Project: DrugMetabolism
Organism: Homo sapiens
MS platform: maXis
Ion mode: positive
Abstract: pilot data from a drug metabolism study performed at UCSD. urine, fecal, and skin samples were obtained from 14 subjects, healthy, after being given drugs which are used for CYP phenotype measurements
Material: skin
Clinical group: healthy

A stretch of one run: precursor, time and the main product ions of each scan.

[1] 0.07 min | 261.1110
Product m/z  RA
192.143  6
205.032  6
215.014  5
261.112  100

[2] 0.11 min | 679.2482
Product m/z  RA
129.052  4
337.107  43
338.108  10
365.135  100
365.245  6
366.146  17
412.866  3
459.784  4
501.572  8
530.032  7
588.005  4
589.026  5
598.722  5
602.080  4
622.021  5
622.333  5
636.881  3

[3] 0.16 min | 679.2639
Product m/z  RA
243.103  8
244.101  5
290.076  8
296.079  9
336.865  6
337.106  100
338.120  7
361.071  6
365.086  11
365.138  97
366.137  38
383.089  7
404.877  10
469.457  7
474.935  10
507.939  7
527.942  8
529.512  7
543.816  7
560.729  8
606.847  8
622.008  6

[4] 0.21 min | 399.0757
Product m/z  RA
149.056  8
150.063  10
158.927  6
160.989  12
178.999  15
214.914  10
215.021  11
232.928  37
234.964  15
242.915  6
250.938  22
267.056  8
310.899  7
339.933  6
349.428  8
371.080  24
372.097  7
377.393  7
380.898  9
384.870  6
389.089  15
399.076  100

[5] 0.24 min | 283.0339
Product m/z  RA
127.034  4
144.031  3
147.038  5
153.038  4
161.027  3
162.045  9
170.031  4
173.029  4
174.042  7
177.005  4
183.049  45
184.044  7
185.029  6
192.054  100
193.054  17
201.053  5
203.035  6
255.070  8
263.062  5
272.067  3
273.078  5
281.068  5

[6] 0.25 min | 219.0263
Product m/z  RA
84.956  3
102.053  3
129.000  4
140.026  3
146.931  4
147.008  6
158.024  4
159.009  8
161.025  7
177.005  6
184.072  3
191.039  12
193.047  3
195.014  3
199.033  4
200.040  17
201.085  4
203.147  3
208.039  7
209.056  6
217.110  4
219.027  100

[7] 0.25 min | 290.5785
Product m/z  RA
145.048  3
155.028  5
164.031  4
170.032  7
170.994  4
182.035  4
191.038  24
200.044  100
201.049  9
209.049  9
219.018  4

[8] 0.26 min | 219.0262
Product m/z  RA
85.026  4
105.028  7
118.044  4
118.092  5
130.047  6
140.020  4
143.021  8
149.015  7
155.035  4
158.031  4
159.057  7
177.017  4
179.023  4
184.076  5
191.040  8
195.048  5
199.012  4
199.032  5
200.043  28
200.123  5
217.105  5
219.029  100

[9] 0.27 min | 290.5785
Product m/z  RA
155.028  6
191.039  32
200.044  100
201.047  4
209.050  12
219.016  3

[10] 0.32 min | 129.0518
Product m/z  RA
84.040  10
86.971  6
92.005  9
102.946  10
110.004  8
111.044  14
117.012  9
129.051  100

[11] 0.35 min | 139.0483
Product m/z  RA
91.018  3
95.057  4
112.012  3
121.037  100
122.030  5
139.049  72

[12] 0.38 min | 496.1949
Product m/z  RA
136.078  12
146.954  5
147.049  5
161.059  6
165.055  33
182.081  100
228.060  6
228.980  8
261.003  6
275.001  7
305.022  6
313.072  6
314.021  8
319.062  6
337.101  21
338.099  8
347.087  6
365.138  13
367.148  5
379.121  7
381.117  8
404.107  6
